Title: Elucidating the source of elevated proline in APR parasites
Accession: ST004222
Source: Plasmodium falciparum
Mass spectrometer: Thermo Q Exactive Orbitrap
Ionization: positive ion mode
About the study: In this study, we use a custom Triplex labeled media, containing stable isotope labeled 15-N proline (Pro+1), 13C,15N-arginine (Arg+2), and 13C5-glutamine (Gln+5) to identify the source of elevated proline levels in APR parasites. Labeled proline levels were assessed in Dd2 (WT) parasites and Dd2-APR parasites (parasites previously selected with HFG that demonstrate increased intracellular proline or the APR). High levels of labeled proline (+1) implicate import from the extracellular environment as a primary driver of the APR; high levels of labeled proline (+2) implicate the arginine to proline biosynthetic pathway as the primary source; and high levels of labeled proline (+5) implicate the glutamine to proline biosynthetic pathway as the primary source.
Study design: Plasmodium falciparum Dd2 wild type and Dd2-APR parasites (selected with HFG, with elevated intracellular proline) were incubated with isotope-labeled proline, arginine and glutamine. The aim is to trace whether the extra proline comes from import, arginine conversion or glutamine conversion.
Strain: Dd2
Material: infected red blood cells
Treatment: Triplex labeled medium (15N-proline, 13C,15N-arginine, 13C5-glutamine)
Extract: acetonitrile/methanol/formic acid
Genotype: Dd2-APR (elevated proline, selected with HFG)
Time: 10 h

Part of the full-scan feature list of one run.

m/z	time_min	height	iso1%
462.351	4.41	6.3e5	-
214.123	4.41	2.2e5	-
369.352	4.43	1.9e5	-
462.351	4.44	5.1e5	-
464.347	4.44	1.7e5	-
195.088	4.46	1.8e5	-
77.038	4.46	7.7e5	-
182.082	4.46	1.7e5	-
225.099	4.47	9.2e5	-
669.181	4.47	6.5e5	-
597.489	4.47	2.4e5	-
599.505	4.47	7.9e5	40
214.172	4.47	2.9e5	-
625.521	4.47	1.9e5	-
326.379	4.48	2.5e5	26
207.088	4.48	2.3e5	-
135.067	4.48	1.1e6	-
462.351	4.48	4.4e5	-
189.078	4.48	2.5e5	-
172.061	4.48	1.8e5	-
214.059	4.48	1.7e5	-
601.521	4.49	1.3e6	42
130.050	4.49	1.1e6	7
220.082	4.49	4.9e5	-
190.071	4.49	3.1e5	-
84.044	4.49	1.8e5	-
221.942	4.49	1.8e5	-
210.098	4.49	1.7e5	-
214.056	4.49	2.2e5	-
131.930	4.50	3.1e5	-
89.507	4.50	2.7e5	-
144.938	4.50	2.6e5	-
110.522	4.50	1.7e5	-
670.184	4.50	3.2e5	-
671.178	4.50	2.6e5	-
360.363	4.50	2.3e5	26
185.965	4.50	2.0e5	-
244.958	4.50	1.8e5	-
603.536	4.51	1.2e6	-
575.505	4.51	4.8e5	40
614.183	4.51	4.4e5	-
339.290	4.51	2.3e5	26
214.125	4.51	2.1e5	-
298.347	4.51	2.6e5	23
573.489	4.51	2.1e5	56
604.540	4.52	5.0e5	-
332.332	4.53	8.9e5	28
123.092	4.53	3.3e5	-
304.300	4.53	6.6e5	22
313.274	4.53	5.0e5	25
214.101	4.53	2.7e5	-
144.938	4.54	1.8e5	-
377.146	4.55	1.9e5	-
110.522	4.55	1.8e5	-
369.429	4.55	3.1e5	-
217.089	4.56	2.1e5	-
368.426	4.57	1.3e6	-
319.162	4.57	8.5e5	27
340.395	4.57	3.0e5	21
214.079	4.57	2.7e5	-
258.280	4.58	2.7e5	-
312.363	4.58	2.7e5	26
262.181	4.59	6.2e5	19
89.507	4.59	1.7e5	-
230.248	4.59	6.2e5	-
99.081	4.60	3.0e5	-
322.192	4.61	2.1e5	-
151.059	4.62	3.9e5	-
430.390	4.62	8.6e5	27
284.332	4.62	2.2e5	22
372.348	4.62	2.0e5	25
403.362	4.62	2.0e5	-
462.351	4.63	2.0e5	-
131.163	4.63	9.4e5	5
402.359	4.63	6.7e5	-
136.112	4.65	4.5e5	-
80.948	4.65	3.1e5	-
134.045	4.66	2.3e5	-
150.068	4.68	2.6e5	-
123.965	4.69	2.0e5	-
110.020	4.69	1.2e6	-
123.092	4.69	2.9e5	-
158.097	4.69	2.1e5	-
121.966	4.70	4.6e5	-
104.107	4.70	3.0e5	-
462.351	4.70	2.6e5	34
86.096	4.70	1.8e5	-
105.954	4.72	2.0e5	-
122.097	4.74	9.1e5	10
230.140	4.74	2.3e5	-
305.158	4.74	2.0e5	-
369.385	4.74	2.0e5	26
271.275	4.74	1.8e5	-
103.956	4.74	4.8e5	-
142.123	4.74	3.1e5	-
214.101	4.74	1.8e5	-
165.114	4.75	3.7e5	-
155.155	4.75	1.9e5	-
100.112	4.75	1.9e5	-
111.092	4.75	1.7e5	-
304.155	4.76	6.9e5	-
393.152	4.76	5.7e5	-
138.043	4.76	3.8e5	-
282.280	4.76	9.1e5	24
341.306	4.76	7.8e5	22
475.283	4.76	6.6e5	30
308.295	4.76	5.4e5	27
155.011	4.76	3.3e5	-
311.259	4.76	2.3e5	-
467.278	4.76	2.3e5	-
347.763	4.76	2.1e5	-
348.771	4.76	2.1e5	-
441.241	4.76	2.0e5	-
306.280	4.76	1.8e5	-
335.259	4.77	7.3e5	22
98.984	4.77	7.2e5	-
649.520	4.77	6.4e5	51
613.520	4.77	5.9e5	-
617.551	4.77	5.8e5	42
762.529	4.77	5.3e5	43
310.311	4.77	4.3e5	16
621.489	4.77	4.0e5	-
150.882	4.77	3.4e5	-
611.505	4.77	3.4e5	41
491.278	4.77	2.8e5	41
619.566	4.77	2.4e5	49
265.253	4.77	2.2e5	-
387.290	4.77	2.0e5	-
767.486	4.77	1.9e5	-
421.272	4.77	1.9e5	-
721.502	4.77	1.8e5	-
144.629	4.77	1.7e5	-
393.241	4.77	1.7e5	-
764.545	4.77	1.3e6	40
773.534	4.77	1.2e6	43
771.517	4.77	1.1e6	43
173.021	4.77	8.8e5	-
493.294	4.77	7.9e5	27
571.473	4.77	6.8e5	39
561.489	4.77	6.0e5	43
769.502	4.77	5.8e5	43
547.473	4.77	5.7e5	49
792.575	4.77	5.4e5	37
615.536	4.77	5.3e5	34
790.561	4.77	5.1e5	43
653.494	4.77	4.4e5	-
361.274	4.77	4.4e5	-
657.524	4.77	3.8e5	64
144.378	4.77	3.6e5	-
585.489	4.77	3.4e5	-
473.267	4.77	3.4e5	-
788.544	4.77	3.3e5	47
639.536	4.77	3.1e5	-
652.480	4.77	2.7e5	-
449.267	4.77	2.7e5	-
586.493	4.77	2.3e5	-
150.378	4.77	2.2e5	-
601.905	4.77	2.2e5	-
673.476	4.77	2.1e5	-
696.534	4.77	2.1e5	-
243.211	4.77	2.0e5	-
489.262	4.77	2.0e5	-
578.886	4.77	1.7e5	-
559.474	4.77	1.7e5	-
151.133	4.77	1.7e5	-
655.509	4.78	8.7e5	46
745.502	4.78	6.4e5	37
595.474	4.78	5.3e5	50
670.518	4.78	4.1e5	62
577.873	4.78	2.7e5	-
707.480	4.78	2.5e5	50
417.241	4.78	2.3e5	-
395.270	4.78	2.3e5	-
415.225	4.78	2.0e5	-
336.263	4.78	2.0e5	-
143.874	4.78	1.8e5	-
761.534	4.78	1.7e5	-
647.459	4.78	1.7e5	-
651.478	4.78	4.0e5	-
228.069	4.78	3.0e5	-
614.524	4.78	2.7e5	-
394.156	4.78	1.8e5	-
419.257	4.79	3.2e5	-
656.571	4.79	2.0e5	-
77.038	4.79	6.5e5	-
751.540	4.79	2.7e5	-
622.493	4.79	2.2e5	-
647.504	4.79	1.9e5	33
709.478	4.80	2.0e5	-
692.524	4.80	2.2e5	-
718.540	4.80	1.9e5	-
77.038	4.81	8.6e5	-
203.931	4.81	4.8e5	-
205.928	4.81	2.9e5	-
144.938	4.81	2.1e5	-
89.507	4.81	5.2e5	-
673.184	4.81	2.7e5	-
244.958	4.81	2.5e5	-
690.507	4.81	1.7e5	-
667.185	4.82	5.3e5	40
104.107	4.82	2.9e5	-
213.960	4.82	1.8e5	-
110.522	4.82	2.7e5	-
214.078	4.82	2.3e5	-
654.152	4.83	1.3e6	-
672.181	4.83	1.2e6	-
668.149	4.83	5.6e5	-
221.942	4.84	2.1e5	-
89.507	4.84	3.7e5	-
74.352	4.84	3.6e5	-
493.390	4.84	2.9e5	-
110.522	4.84	2.5e5	-
667.142	4.85	5.3e5	-
655.155	4.85	4.9e5	26
214.101	4.85	2.7e5	-
650.160	4.85	2.2e5	-
616.587	4.85	2.0e5	-
89.507	4.85	4.2e5	-
631.163	4.85	3.5e5	-
685.176	4.86	3.2e5	43
170.027	4.86	2.3e5	-
615.768	4.86	1.8e5	-
657.205	4.86	6.1e5	48
459.130	4.86	1.8e5	-
109.023	4.87	2.8e5	-
154.042	4.87	2.2e5	-
268.105	4.87	9.4e5	11
77.038	4.87	9.1e5	-
633.176	4.87	6.4e5	25
651.145	4.87	3.9e5	-
214.101	4.87	3.3e5	-
616.575	4.87	2.0e5	-
205.018	4.87	2.0e5	-
650.137	4.87	1.7e5	-
214.059	4.88	2.2e5	-
110.522	4.88	2.8e5	-
123.092	4.88	2.7e5	-
89.507	4.89	3.7e5	-
698.216	4.89	3.4e5	-
214.057	4.89	2.9e5	-
77.038	4.89	9.9e5	-
228.196	4.89	4.4e5	16
216.094	4.89	1.8e5	-
159.031	4.90	8.9e5	-
214.009	4.90	3.6e5	-
160.023	4.91	5.8e5	10
214.173	4.91	3.7e5	-
146.981	4.91	1.2e6	-
83.060	4.91	1.1e6	-
89.507	4.91	3.3e5	-
216.096	4.91	2.2e5	-
369.352	4.92	1.9e5	-
142.004	4.92	3.5e5	-
449.150	4.93	7.0e5	24
123.092	4.93	2.8e5	-
466.176	4.93	4.4e5	25
77.038	4.94	9.8e5	-
214.124	4.94	2.9e5	-
214.054	4.95	2.6e5	-
239.149	4.95	7.7e5	-
214.079	4.95	3.5e5	-
214.082	4.95	3.0e5	-
77.038	4.98	9.6e5	-
263.074	5.00	5.2e5	-
210.059	5.00	2.3e5	-
195.123	5.00	3.3e5	12
212.075	5.00	3.2e5	15
195.102	5.00	1.9e5	-
158.154	5.00	1.9e5	-
462.351	5.02	2.6e5	-
83.060	5.03	1.0e6	-
697.213	5.03	7.5e5	-
89.507	5.03	2.9e5	-
138.996	5.04	9.9e5	4
89.507	5.05	3.7e5	-
77.038	5.05	9.6e5	-
214.008	5.05	3.9e5	-
214.124	5.05	3.0e5	-
145.986	5.05	1.8e5	-
110.522	5.06	4.0e5	-
216.097	5.06	2.0e5	-
462.351	5.06	4.5e5	-
637.307	5.06	2.9e5	-
214.058	5.06	2.8e5	11
180.088	5.09	6.7e5	-
196.010	5.10	5.2e5	-
230.140	5.10	1.8e5	-
699.210	5.10	3.1e5	-
104.107	5.10	2.8e5	-
89.507	5.11	3.0e5	-
462.351	5.11	3.7e5	-
205.018	5.11	3.2e5	-
97.969	5.11	2.8e5	-
110.522	5.11	2.4e5	-
308.858	5.11	2.1e5	-
77.038	5.12	9.3e5	-
672.142	5.13	2.0e5	-
214.011	5.15	3.2e5	-
105.954	5.15	1.7e5	-
123.965	5.15	1.8e5	-
166.073	5.16	2.5e5	-
361.275	5.16	1.8e5	28
89.507	5.17	5.6e5	-
97.515	5.17	2.8e5	-
77.999	5.17	2.1e5	-
107.070	5.17	1.8e5	-
214.170	5.17	3.2e5	-
113.964	5.18	1.3e6	-
144.938	5.18	1.7e5	-
77.038	5.19	9.6e5	-
114.092	5.19	2.0e5	-
300.202	5.19	2.9e5	-
214.056	5.19	2.8e5	8
340.293	5.20	1.7e5	-
339.290	5.21	6.5e5	-
214.101	5.23	2.9e5	-
451.165	5.23	1.7e5	15
111.020	5.23	1.4e6	-
131.930	5.23	1.2e6	-
213.983	5.23	6.8e5	-
318.887	5.23	6.7e5	-
308.858	5.23	6.1e5	-
109.023	5.23	5.9e5	-
112.018	5.23	5.8e5	-
141.984	5.23	5.7e5	-
205.018	5.23	5.6e5	-
180.990	5.23	5.5e5	-
223.989	5.23	5.1e5	-
97.969	5.23	4.2e5	-
97.515	5.23	4.2e5	-
149.941	5.23	4.0e5	-
186.981	5.23	3.8e5	-
163.991	5.23	3.7e5	-
295.871	5.23	3.7e5	-
328.916	5.23	3.7e5	-
305.900	5.23	3.7e5	-
131.975	5.23	3.6e5	-
287.889	5.23	3.6e5	-
133.927	5.23	3.6e5	-
310.855	5.23	3.5e5	-
181.989	5.23	3.1e5	-
77.999	5.23	2.9e5	-
758.570	5.23	2.9e5	44
140.996	5.23	2.8e5	-
213.960	5.23	2.8e5	-
99.512	5.23	2.7e5	-
139.964	5.23	2.6e5	-
170.961	5.23	2.6e5	-
143.959	5.23	2.6e5	-
320.885	5.23	2.3e5	-
144.938	5.23	2.3e5	-
196.048	5.23	2.1e5	-
277.861	5.23	1.9e5	-
254.987	5.23	1.8e5	-
185.965	5.23	1.8e5	-
215.957	5.23	1.7e5	-
760.587	5.24	1.9e5	-
110.522	5.24	6.9e5	-
718.540	5.24	4.0e5	-
98.014	5.24	2.4e5	-
200.973	5.24	1.9e5	-
108.518	5.24	1.8e5	-
140.962	5.24	1.8e5	-
109.522	5.25	3.2e5	-
719.544	5.26	1.7e5	-
495.309	5.26	5.9e5	28
341.306	5.26	4.6e5	23
513.320	5.26	4.4e5	22
283.176	5.27	5.0e5	-
550.630	5.27	3.2e5	38
685.169	5.27	2.3e5	-
692.621	5.27	1.8e5	49
477.299	5.27	3.3e5	27
493.294	5.27	1.9e5	34
668.620	5.28	5.5e5	40
214.008	5.28	3.4e5	-
214.125	5.28	2.2e5	-
666.605	5.29	2.9e5	-
449.267	5.30	1.7e5	-
640.589	5.31	6.1e5	43
313.274	5.31	2.2e5	28
155.054	5.31	3.0e5	-
467.278	5.31	3.0e5	31
225.096	5.31	2.0e5	-
485.288	5.31	1.9e5	27
87.055	5.32	2.3e5	-
616.125	5.32	2.0e5	39
684.165	5.32	5.5e5	-
327.202	5.32	2.0e5	-
138.055	5.32	1.9e5	-
776.560	5.32	1.2e6	45
109.023	5.32	4.1e5	-
318.887	5.32	3.1e5	-
97.969	5.32	2.7e5	-
99.014	5.32	2.7e5	-
612.558	5.32	2.0e5	58
774.544	5.33	6.3e5	48
484.283	5.33	3.1e5	-
502.294	5.33	3.0e5	29
214.006	5.33	2.5e5	-
